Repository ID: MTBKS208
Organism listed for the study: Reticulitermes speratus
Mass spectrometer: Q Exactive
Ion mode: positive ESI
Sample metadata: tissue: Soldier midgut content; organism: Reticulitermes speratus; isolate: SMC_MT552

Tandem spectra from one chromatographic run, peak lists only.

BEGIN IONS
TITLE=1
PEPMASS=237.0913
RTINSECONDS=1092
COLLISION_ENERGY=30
97.0083 32
106.9927 52
111.0241 10
125.0030 100
134.9872 31
149.0241 17
152.9978 82
167.0500 20
177.0342 16
195.0452 13
END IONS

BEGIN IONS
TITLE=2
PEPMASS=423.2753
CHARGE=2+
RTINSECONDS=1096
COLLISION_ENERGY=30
80.0552 22
87.0442 16
89.0605 100
90.9769 18
91.5926 41
102.0686 15
133.0863 60
149.0240 23
161.3270 14
177.1121 18
END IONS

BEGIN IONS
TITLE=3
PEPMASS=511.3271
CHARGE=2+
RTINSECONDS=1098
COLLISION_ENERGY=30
73.0293 11
80.0552 14
87.0447 15
89.0604 100
91.5905 17
91.5964 15
102.0679 11
133.0862 81
155.0997 10
177.1124 32
END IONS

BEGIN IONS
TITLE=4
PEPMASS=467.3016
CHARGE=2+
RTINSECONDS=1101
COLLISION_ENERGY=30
73.0292 10
80.0552 10
87.0447 10
89.0605 100
102.0681 13
124.0812 8
133.0863 70
134.0899 6
155.0997 7
177.1122 24
END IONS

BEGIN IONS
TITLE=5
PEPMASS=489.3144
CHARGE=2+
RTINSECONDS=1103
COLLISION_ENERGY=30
73.0291 7
80.0554 12
87.0449 18
89.0605 100
91.5945 9
102.0680 20
124.0812 12
133.0863 75
177.1123 30
199.1256 9
END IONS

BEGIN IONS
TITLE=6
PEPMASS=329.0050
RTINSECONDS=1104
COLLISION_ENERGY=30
90.9773 4
98.9847 100
116.9956 3
159.0419 10
174.9926 8
184.9696 24
227.0168 6
264.8738 7
265.8766 4
END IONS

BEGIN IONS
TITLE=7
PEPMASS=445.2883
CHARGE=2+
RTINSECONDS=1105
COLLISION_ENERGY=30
73.0291 9
80.0553 9
87.0448 10
89.0605 100
91.5912 9
102.0680 15
133.0863 81
149.1173 8
177.1124 29
359.0290 7
END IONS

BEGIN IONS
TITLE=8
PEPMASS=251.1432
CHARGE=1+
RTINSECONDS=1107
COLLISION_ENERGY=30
59.0501 30
97.0082 34
98.9847 5
101.0603 9
106.9927 38
125.0031 100
149.0237 7
149.9409 5
167.0488 21
209.1000 8
END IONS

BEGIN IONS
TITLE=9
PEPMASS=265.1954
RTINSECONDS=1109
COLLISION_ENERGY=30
59.0502 12
84.9606 43
97.0083 100
127.0732 58
139.0549 19
139.0730 60
145.0175 11
149.0238 10
163.0283 33
225.1030 12
END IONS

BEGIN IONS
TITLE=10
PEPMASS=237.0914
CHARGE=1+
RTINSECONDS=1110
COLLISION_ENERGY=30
97.0082 28
106.9926 56
111.0240 12
125.0030 100
134.9872 40
149.0238 17
152.9977 88
167.0498 21
177.0344 10
195.0446 13
END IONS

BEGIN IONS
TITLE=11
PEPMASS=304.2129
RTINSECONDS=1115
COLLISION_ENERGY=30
69.0707 29
111.1174 100
112.1207 8
199.1695 7
END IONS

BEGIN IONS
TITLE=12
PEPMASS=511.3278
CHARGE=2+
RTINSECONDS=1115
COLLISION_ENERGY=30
73.0290 12
80.0552 14
87.0445 16
89.0605 100
91.5924 32
102.0681 11
124.0811 9
133.0862 73
177.1128 27
837.6111 8
END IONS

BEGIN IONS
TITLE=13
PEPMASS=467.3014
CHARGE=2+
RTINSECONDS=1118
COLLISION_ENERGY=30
80.0555 7
87.0449 14
89.0606 100
90.0636 7
91.5949 9
102.0682 15
124.0811 9
133.0863 81
149.1175 7
177.1128 24
END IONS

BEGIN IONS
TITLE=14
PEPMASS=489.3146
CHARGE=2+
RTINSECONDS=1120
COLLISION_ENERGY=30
73.0292 9
80.0552 13
87.0447 14
89.0606 100
91.5908 9
102.0682 10
131.0706 8
133.0862 74
177.1127 28
221.1385 10
END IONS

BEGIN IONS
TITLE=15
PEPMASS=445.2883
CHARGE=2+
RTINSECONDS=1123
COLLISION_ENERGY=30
73.0292 12
80.0556 8
87.0449 9
89.0605 100
91.5922 14
102.0681 10
124.0810 7
133.0863 68
177.1122 24
221.1384 8
END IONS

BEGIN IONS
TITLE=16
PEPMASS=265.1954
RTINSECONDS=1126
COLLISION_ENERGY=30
78.9979 15
84.9605 41
90.9772 12
97.0083 100
102.9710 9
127.0732 53
139.0557 23
139.0730 59
145.0169 8
163.0284 24
END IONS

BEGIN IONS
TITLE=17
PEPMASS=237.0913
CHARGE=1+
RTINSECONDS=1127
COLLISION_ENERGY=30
97.0083 33
106.9926 53
111.9849 10
125.0030 100
134.9872 40
149.0239 16
152.9978 87
167.0499 20
177.0344 12
195.0446 14
END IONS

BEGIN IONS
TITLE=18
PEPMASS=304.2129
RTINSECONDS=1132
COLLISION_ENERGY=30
69.0707 29
111.1174 100
112.1207 8
199.1696 7
END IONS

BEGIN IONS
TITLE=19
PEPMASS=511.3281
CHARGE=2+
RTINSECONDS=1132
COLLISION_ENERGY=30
80.0552 7
87.0451 16
89.0606 100
91.5904 8
91.5950 9
133.0863 85
177.1124 17
199.1252 8
342.3070 8
427.6550 8
END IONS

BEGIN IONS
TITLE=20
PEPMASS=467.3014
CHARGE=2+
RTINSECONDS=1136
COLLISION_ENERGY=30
73.0293 12
80.0551 8
87.0450 11
89.0605 100
91.5901 5
102.0682 13
124.0813 8
133.0863 80
149.1177 6
177.1125 28
END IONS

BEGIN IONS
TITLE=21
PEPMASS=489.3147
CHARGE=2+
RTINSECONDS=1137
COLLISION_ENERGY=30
73.0291 8
87.0445 11
89.0606 100
91.5935 14
102.0681 11
124.0813 7
133.0862 73
149.1174 6
177.1127 30
221.1385 7
END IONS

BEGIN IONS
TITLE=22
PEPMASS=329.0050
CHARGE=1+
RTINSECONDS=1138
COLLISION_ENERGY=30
90.9771 5
98.9847 100
159.0426 5
174.9927 8
184.9697 22
227.0169 5
264.8728 6
END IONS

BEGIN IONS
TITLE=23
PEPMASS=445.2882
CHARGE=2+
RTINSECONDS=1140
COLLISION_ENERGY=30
73.0290 6
80.0553 7
87.0448 14
89.0605 100
91.5941 14
102.0682 12
124.0807 10
133.0863 82
149.1176 8
177.1129 26
END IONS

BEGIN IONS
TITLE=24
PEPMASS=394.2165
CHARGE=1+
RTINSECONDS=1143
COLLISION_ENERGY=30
89.0605 23
90.9772 32
117.9957 24
149.0238 75
150.0273 60
151.0292 28
161.0281 29
180.9095 22
260.0381 21
335.1663 100
END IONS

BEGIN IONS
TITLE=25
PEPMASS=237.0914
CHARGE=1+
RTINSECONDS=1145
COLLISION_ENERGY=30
97.0083 35
106.9926 50
111.9847 11
125.0031 100
134.9872 37
149.0238 13
152.9978 81
167.0499 21
177.0345 13
195.0446 13
END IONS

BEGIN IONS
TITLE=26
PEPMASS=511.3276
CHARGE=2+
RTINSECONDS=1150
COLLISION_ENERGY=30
73.0292 11
80.0552 13
87.0445 11
89.0605 100
91.5912 15
102.0681 15
133.0865 93
155.0992 12
177.1127 32
221.1379 10
END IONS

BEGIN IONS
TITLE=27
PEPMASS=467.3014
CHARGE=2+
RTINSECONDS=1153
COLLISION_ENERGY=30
73.0291 10
80.0553 13
87.0450 17
89.0606 100
102.0683 13
124.0813 9
133.0863 81
155.0994 8
177.1127 27
221.1387 9
END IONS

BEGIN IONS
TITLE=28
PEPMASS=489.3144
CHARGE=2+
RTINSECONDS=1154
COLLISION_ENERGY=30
73.0292 8
80.0552 9
87.0447 13
89.0605 100
91.5916 10
102.0681 13
133.0862 89
146.0943 9
149.1178 10
177.1122 27
END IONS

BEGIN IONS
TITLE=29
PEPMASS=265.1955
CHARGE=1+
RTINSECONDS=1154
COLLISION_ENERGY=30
78.9978 8
84.9604 55
90.9772 13
97.0082 100
102.9706 11
127.0732 55
132.0447 10
139.0549 17
139.0729 61
163.0283 32
END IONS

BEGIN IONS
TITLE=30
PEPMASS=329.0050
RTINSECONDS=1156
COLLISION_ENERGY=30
90.9775 4
98.9848 100
159.0417 9
174.9927 11
176.9897 4
184.9695 22
227.0169 6
264.8742 4
282.8839 6
END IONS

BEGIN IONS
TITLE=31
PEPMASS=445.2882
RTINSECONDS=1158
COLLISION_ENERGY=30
73.0292 16
80.0553 10
87.0449 13
89.0605 100
90.0635 6
102.0683 7
124.0811 16
133.0863 64
155.0991 6
177.1132 22
END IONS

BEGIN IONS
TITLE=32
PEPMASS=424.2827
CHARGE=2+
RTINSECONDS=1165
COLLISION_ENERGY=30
87.0443 21
89.0607 100
90.9773 21
91.5926 75
123.4688 21
133.0861 84
150.1797 20
155.1003 24
401.3679 21
404.6440 20
END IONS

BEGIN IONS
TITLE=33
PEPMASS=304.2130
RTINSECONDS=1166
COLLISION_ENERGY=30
69.0707 30
111.1174 100
112.1207 8
199.1696 7
END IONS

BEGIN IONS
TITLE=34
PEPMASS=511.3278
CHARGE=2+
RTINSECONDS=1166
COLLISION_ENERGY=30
73.0291 10
87.0451 16
89.0605 100
91.5900 18
102.0681 13
131.0710 7
133.0864 81
177.1125 28
200.0866 7
775.0052 9
END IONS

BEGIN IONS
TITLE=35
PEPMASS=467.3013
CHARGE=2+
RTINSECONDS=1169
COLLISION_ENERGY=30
73.0290 8
80.0552 13
87.0449 14
89.0606 100
91.5927 6
102.0680 11
124.0811 11
133.0862 75
177.1127 29
221.1379 6
END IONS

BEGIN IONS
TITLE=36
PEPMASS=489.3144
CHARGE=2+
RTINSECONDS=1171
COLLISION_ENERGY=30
73.0292 8
80.0550 7
87.0446 15
89.0605 100
91.5897 7
102.0681 11
124.0807 9
133.0863 84
177.1128 30
221.1387 8
END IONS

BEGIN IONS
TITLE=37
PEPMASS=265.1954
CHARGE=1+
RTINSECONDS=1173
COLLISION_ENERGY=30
78.9978 16
84.9605 59
97.0083 100
127.0734 58
139.0552 35
139.0729 75
145.0178 15
163.0286 31
181.1021 13
225.1027 13
END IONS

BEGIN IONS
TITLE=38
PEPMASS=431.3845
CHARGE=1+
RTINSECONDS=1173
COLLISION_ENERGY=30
59.9060 52
70.0282 49
89.0604 67
90.9773 100
95.0861 78
127.0298 62
128.8715 56
133.0862 71
339.3923 60
361.9421 61
END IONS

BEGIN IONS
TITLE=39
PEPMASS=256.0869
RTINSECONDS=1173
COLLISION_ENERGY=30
128.9506 100
130.9790 42
131.9742 36
146.9609 55
148.9897 28
163.9759 39
174.0212 84
186.9920 53
191.0376 35
239.1488 37
END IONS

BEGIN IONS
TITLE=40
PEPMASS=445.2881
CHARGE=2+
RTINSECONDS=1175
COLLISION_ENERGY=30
73.0291 10
80.0555 12
87.0447 13
89.0606 100
91.5938 13
102.0684 12
124.0812 8
133.0864 67
155.0995 10
177.1123 26
END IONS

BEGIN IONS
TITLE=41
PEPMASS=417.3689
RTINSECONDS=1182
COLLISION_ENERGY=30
67.0549 29
81.0707 100
88.0255 26
95.0861 43
107.0861 31
109.1018 29
131.0861 28
175.1493 31
204.0865 28
END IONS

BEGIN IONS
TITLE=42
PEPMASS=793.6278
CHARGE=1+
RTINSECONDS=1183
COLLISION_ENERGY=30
81.0193 84
86.0700 32
93.8674 30
168.1003 36
250.1781 100
294.9236 39
514.7880 39
546.1614 43
END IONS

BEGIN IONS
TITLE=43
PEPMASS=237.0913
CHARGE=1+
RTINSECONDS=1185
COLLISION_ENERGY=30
97.0084 32
106.9927 47
125.0031 100
134.9872 37
149.0238 14
152.9978 81
167.0498 24
177.0344 13
179.1436 11
195.0447 12
END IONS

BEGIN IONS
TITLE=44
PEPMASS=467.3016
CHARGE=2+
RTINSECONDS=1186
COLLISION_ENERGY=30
73.0292 10
80.0554 10
87.0448 15
89.0606 100
91.5946 11
102.0681 11
124.0811 10
133.0863 87
149.1179 10
177.1124 28
END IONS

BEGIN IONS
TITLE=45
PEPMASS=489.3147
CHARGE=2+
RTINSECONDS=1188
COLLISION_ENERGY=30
73.0292 9
80.0552 14
87.0448 15
89.0606 100
91.5908 10
102.0681 16
124.0809 11
133.0863 70
134.0900 7
177.1125 23
END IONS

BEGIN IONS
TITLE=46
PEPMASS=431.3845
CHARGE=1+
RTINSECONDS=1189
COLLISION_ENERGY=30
50.9280 51
64.0889 62
128.0009 59
133.0862 100
261.0957 68
END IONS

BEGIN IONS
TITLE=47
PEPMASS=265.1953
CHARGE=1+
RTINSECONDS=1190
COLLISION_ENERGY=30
59.0500 11
78.9979 15
84.9605 58
97.0082 100
127.0731 71
139.0556 29
139.0728 63
145.0176 11
163.0282 34
205.0761 14
END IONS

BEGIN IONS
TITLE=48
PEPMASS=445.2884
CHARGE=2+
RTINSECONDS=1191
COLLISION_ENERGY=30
80.0558 8
87.0449 14
89.0606 100
91.5934 7
102.0681 8
133.0864 81
149.1179 8
155.0991 7
177.1125 30
221.1382 7
END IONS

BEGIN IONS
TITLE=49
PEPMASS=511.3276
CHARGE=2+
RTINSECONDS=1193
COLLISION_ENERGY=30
73.0292 9
80.0551 9
87.0448 13
89.0605 100
91.5919 24
102.0683 11
133.0863 75
177.1123 16
305.5810 8
925.0807 9
END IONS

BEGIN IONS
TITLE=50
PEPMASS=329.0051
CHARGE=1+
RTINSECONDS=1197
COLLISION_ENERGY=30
90.9773 4
98.9848 100
159.0422 8
174.9924 8
184.9697 25
227.0164 7
264.8734 7
324.9347 3
END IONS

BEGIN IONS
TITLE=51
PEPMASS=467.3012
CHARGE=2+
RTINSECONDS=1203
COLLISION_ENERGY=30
73.0289 8
80.0550 14
87.0449 12
89.0605 100
91.5942 8
102.0682 11
124.0808 7
133.0863 73
155.0995 8
177.1126 27
END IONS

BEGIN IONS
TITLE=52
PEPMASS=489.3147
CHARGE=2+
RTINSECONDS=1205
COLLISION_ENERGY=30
73.0290 13
80.0553 11
87.0446 17
89.0605 100
91.5942 17
102.0682 10
124.0810 8
133.0863 79
149.1175 7
177.1129 34
END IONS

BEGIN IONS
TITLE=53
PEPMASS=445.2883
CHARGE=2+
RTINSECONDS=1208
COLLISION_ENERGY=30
73.0291 8
80.0554 12
87.0446 15
89.0606 100
91.5940 14
102.0683 12
124.0808 9
133.0865 72
134.0897 5
177.1122 26
END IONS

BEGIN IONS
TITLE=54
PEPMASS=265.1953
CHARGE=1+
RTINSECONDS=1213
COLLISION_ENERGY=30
78.9977 13
84.9605 55
97.0083 100
127.0731 50
139.0555 23
139.0729 61
145.0178 12
149.0231 9
163.0278 29
181.1018 9
END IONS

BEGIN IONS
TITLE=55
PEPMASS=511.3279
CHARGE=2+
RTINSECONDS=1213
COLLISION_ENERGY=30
73.0292 11
87.0448 15
89.0605 100
91.5940 35
102.0683 13
104.1078 11
133.0860 88
155.1001 18
177.1122 29
861.9983 10
END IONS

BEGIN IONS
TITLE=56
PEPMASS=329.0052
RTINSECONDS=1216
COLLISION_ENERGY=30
90.9773 4
98.9847 100
159.0424 6
174.9928 10
176.9895 6
184.9696 23
220.9359 3
227.0169 5
264.8726 4
282.8845 4
END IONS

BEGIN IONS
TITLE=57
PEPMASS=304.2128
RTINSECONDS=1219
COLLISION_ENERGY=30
69.0707 29
111.1174 100
112.1207 8
199.1697 7
END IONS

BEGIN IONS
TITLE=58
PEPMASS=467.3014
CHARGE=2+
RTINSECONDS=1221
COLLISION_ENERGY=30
80.0552 10
87.0447 14
89.0606 100
91.5932 11
102.0683 11
124.0812 9
133.0863 78
155.0999 7
177.1125 27
199.1255 8
END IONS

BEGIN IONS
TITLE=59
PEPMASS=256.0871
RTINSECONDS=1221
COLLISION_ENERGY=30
128.9505 77
130.9789 57
131.9740 37
146.9611 56
156.0106 52
163.9768 46
174.0212 100
186.9928 42
203.1791 53
221.1903 48
END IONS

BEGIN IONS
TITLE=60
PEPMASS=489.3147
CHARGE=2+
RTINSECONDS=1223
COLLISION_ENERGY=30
73.0290 10
80.0553 8
87.0444 14
89.0606 100
91.5943 8
102.0683 11
124.0809 6
133.0863 78
155.0998 7
177.1123 36
END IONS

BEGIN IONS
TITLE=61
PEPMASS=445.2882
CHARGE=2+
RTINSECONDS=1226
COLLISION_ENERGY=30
80.0553 10
87.0450 8
89.0605 100
91.5894 7
91.5951 10
102.0681 16
133.0863 70
177.1120 28
199.1258 7
221.1384 7
END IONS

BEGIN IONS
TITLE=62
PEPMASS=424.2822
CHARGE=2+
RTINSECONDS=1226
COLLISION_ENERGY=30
89.0604 92
90.9773 42
91.5940 100
133.0866 86
150.0269 23
177.1141 26
177.9776 26
438.5348 24
616.8399 24
769.0603 25
END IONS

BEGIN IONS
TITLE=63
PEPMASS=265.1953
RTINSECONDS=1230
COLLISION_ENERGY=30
59.0503 10
78.9977 13
84.9606 38
90.9772 9
97.0083 100
127.0733 57
139.0555 29
139.0728 47
149.0236 10
163.0282 26
END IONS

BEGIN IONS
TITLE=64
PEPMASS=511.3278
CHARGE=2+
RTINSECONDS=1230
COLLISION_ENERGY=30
80.0555 14
89.0605 100
91.5955 9
102.0682 11
124.0808 9
133.0863 92
155.0998 9
177.1129 29
199.1256 10
221.1378 9
END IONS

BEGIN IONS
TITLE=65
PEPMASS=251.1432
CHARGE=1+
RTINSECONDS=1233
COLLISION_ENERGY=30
59.0501 41
78.9981 8
97.0083 41
101.0601 9
101.0970 9
106.9926 52
125.0030 100
149.0241 10
167.0513 23
209.1010 9
END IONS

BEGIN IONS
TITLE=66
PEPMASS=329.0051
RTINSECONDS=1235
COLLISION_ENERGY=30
90.9770 3
98.9848 100
159.0420 9
174.9924 13
184.9696 23
227.0171 4
265.8780 4
END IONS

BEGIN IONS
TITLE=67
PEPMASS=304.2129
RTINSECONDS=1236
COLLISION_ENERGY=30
69.0707 28
111.1174 100
112.1207 8
199.1696 7
END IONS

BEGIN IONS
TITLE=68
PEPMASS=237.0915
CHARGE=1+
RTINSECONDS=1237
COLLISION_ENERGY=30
97.0083 35
106.9927 64
111.9849 14
125.0030 100
134.9872 39
149.0238 16
152.9977 90
167.0501 19
177.0345 13
195.0448 18
END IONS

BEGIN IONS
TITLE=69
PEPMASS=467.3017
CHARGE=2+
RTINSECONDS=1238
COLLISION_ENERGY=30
73.0293 14
80.0553 12
87.0448 14
89.0605 100
91.5939 10
102.0683 14
124.0811 10
133.0864 78
134.0897 7
177.1125 26
END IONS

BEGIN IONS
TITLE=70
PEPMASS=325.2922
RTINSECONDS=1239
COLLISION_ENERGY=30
71.0421 9
75.0269 35
93.0375 100
135.0030 10
222.9620 15
284.2952 34
321.0821 9
325.2922 21
END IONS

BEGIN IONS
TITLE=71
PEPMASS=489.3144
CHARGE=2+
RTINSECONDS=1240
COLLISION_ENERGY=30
73.0291 12
80.0553 13
87.0449 20
89.0605 100
102.0681 14
133.0864 91
149.1173 7
155.0994 13
177.1123 34
221.1393 8
END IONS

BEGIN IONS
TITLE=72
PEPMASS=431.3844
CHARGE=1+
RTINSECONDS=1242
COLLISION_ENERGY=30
59.9894 46
81.0702 52
83.0863 58
95.0863 100
107.0859 61
137.1489 56
175.1482 91
193.8493 52
END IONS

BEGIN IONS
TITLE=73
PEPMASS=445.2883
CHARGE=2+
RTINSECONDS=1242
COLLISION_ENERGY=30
80.0551 8
87.0448 9
89.0606 100
91.5894 6
91.5950 11
102.0679 12
124.0810 9
133.0863 70
177.1128 23
221.1397 7
END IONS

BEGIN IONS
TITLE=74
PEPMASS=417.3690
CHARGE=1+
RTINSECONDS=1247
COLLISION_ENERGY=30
69.0706 34
81.0707 42
83.0864 71
93.0706 31
95.0861 100
97.1021 38
107.0866 38
163.1481 38
175.1485 44
298.1291 37
END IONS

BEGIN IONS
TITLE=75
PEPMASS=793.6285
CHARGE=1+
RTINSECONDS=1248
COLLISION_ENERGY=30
81.0196 100
93.0557 21
183.8052 17
236.1616 19
250.1771 97
531.0159 22
719.5172 21
741.8798 19
END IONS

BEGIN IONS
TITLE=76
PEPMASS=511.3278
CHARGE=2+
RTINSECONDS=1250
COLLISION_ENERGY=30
87.0448 19
89.0605 100
91.5927 25
124.0807 7
127.0732 32
133.0863 89
134.0905 7
149.1178 11
177.1128 35
330.3231 7
END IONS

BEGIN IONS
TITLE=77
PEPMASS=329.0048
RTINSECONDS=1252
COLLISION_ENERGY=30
90.9771 4
98.9849 100
159.0427 7
174.9925 11
176.9902 4
184.9697 22
227.0168 5
264.8736 4
END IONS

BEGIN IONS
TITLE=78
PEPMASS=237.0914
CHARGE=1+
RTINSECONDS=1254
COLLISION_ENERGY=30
97.0083 38
106.9926 49
111.9852 13
125.0031 100
130.9794 11
134.9872 34
149.0239 12
152.9978 76
167.0501 17
177.0338 13
END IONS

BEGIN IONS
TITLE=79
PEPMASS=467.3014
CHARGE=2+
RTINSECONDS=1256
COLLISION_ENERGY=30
73.0290 11
80.0553 9
87.0451 12
89.0605 100
91.5929 10
102.0682 10
124.0810 13
133.0863 75
155.0993 6
177.1123 28
END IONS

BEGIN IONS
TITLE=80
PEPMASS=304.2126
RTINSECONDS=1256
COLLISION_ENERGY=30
69.0707 30
111.1175 100
112.1207 8
199.1697 7
END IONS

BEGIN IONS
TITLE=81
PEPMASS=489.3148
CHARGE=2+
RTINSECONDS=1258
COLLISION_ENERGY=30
73.0291 10
80.0552 12
87.0449 17
89.0606 100
90.0635 6
91.5947 6
102.0680 13
133.0864 90
155.0991 8
177.1124 26
END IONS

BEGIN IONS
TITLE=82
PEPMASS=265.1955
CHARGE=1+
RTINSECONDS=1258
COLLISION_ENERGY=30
78.9978 14
84.9606 57
90.9773 12
97.0083 100
102.9710 15
127.0733 55
139.0551 19
139.0731 57
163.0285 29
181.1015 10
END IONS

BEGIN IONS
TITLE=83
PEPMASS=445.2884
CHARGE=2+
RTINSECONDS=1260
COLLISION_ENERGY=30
73.0290 10
80.0553 21
87.0446 15
89.0605 100
91.5910 13
102.0682 13
124.0807 13
133.0862 91
149.1172 13
177.1125 31
END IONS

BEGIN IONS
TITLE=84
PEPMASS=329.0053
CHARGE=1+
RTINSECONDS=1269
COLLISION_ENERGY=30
98.9847 100
159.0420 8
174.9927 8
176.9898 3
184.9694 22
227.0172 6
END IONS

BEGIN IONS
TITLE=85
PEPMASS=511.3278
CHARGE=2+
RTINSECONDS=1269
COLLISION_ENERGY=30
80.0551 8
87.0447 18
89.0605 100
91.5932 12
102.0683 18
133.0863 70
177.1127 26
199.1255 9
338.8054 8
537.1193 7
END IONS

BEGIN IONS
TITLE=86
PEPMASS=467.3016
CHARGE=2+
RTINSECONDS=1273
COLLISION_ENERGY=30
80.0554 10
87.0447 13
89.0605 100
102.0682 12
124.0811 8
133.0863 72
149.1176 7
177.1124 27
221.1379 6
283.1746 6
END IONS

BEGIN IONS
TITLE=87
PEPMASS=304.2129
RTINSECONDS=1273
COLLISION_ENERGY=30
69.0707 29
111.1174 100
112.1207 8
199.1696 6
END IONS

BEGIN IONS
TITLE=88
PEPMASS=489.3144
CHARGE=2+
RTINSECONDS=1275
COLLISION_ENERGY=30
73.0292 9
80.0552 12
87.0452 17
89.0606 100
91.5923 11
102.0682 13
124.0808 13
133.0863 77
177.1122 28
221.1392 9
END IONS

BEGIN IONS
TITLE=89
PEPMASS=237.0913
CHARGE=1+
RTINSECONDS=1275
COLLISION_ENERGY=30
97.0082 32
106.9926 52
111.9850 11
125.0030 100
134.9872 38
149.0240 16
152.9977 83
167.0498 18
177.0342 15
195.0446 14
END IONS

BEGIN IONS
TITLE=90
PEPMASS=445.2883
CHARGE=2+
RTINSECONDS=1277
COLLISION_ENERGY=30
73.0291 10
80.0554 14
87.0448 15
89.0606 100
102.0681 14
124.0812 8
133.0862 80
177.1125 30
221.1388 10
359.0286 8
END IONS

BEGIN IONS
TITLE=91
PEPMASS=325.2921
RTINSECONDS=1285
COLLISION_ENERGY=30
75.0267 31
93.0374 100
135.0036 15
135.0834 12
222.9297 11
222.9618 20
239.1043 11
284.2949 81
285.2990 20
325.2923 13
END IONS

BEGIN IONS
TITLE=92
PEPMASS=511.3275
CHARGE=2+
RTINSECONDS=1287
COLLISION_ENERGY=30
73.0290 8
80.0553 16
87.0445 13
89.0605 100
91.5921 28
131.0709 8
133.0863 76
177.1119 36
253.6556 7
726.3116 8
END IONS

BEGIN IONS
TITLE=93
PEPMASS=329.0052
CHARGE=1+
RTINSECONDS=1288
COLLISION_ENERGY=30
90.9772 6
98.9848 100
159.0422 9
174.9925 8
176.9890 4
184.9700 23
227.0171 4
265.8760 3
END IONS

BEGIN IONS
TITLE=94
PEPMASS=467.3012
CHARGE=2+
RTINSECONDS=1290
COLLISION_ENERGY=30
73.0289 10
80.0551 8
87.0449 13
89.0605 100
91.5946 9
102.0685 10
124.0812 10
133.0863 72
146.0939 8
177.1123 28
END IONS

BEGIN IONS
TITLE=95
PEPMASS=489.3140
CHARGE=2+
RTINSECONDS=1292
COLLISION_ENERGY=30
73.0291 8
80.0555 11
87.0448 16
89.0605 100
102.0683 11
133.0863 83
149.1178 7
155.0992 7
177.1125 27
199.1264 8
END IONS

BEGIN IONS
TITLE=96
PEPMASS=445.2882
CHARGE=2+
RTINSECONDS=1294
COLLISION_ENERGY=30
73.0288 9
80.0553 11
87.0446 12
89.0606 100
102.0682 15
124.0812 14
133.0863 78
146.0947 7
155.0993 9
177.1128 23
END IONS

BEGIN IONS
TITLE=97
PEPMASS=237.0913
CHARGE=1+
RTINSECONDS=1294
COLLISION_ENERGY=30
97.0083 30
106.9927 49
111.9851 12
125.0030 100
134.9873 32
149.0239 13
152.9978 72
167.0502 16
177.0336 12
179.1433 10
END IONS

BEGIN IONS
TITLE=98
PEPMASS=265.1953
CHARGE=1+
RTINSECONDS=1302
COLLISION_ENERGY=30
59.0500 12
78.9980 13
84.9605 56
97.0083 100
102.9713 12
127.0733 52
139.0554 35
139.0727 65
145.0173 11
163.0277 35
END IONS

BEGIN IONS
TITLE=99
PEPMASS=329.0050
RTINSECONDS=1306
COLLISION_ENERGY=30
90.9771 3
98.9848 100
159.0420 10
174.9929 8
176.9890 4
184.9698 27
220.9148 3
227.0176 5
246.9076 3
264.8738 3
END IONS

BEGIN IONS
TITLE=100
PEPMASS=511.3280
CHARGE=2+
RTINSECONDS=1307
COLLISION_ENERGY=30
73.0291 11
87.0446 11
89.0605 100
91.5897 13
91.5956 16
102.0684 15
133.0864 82
177.1124 28
910.7267 10
992.0247 12
END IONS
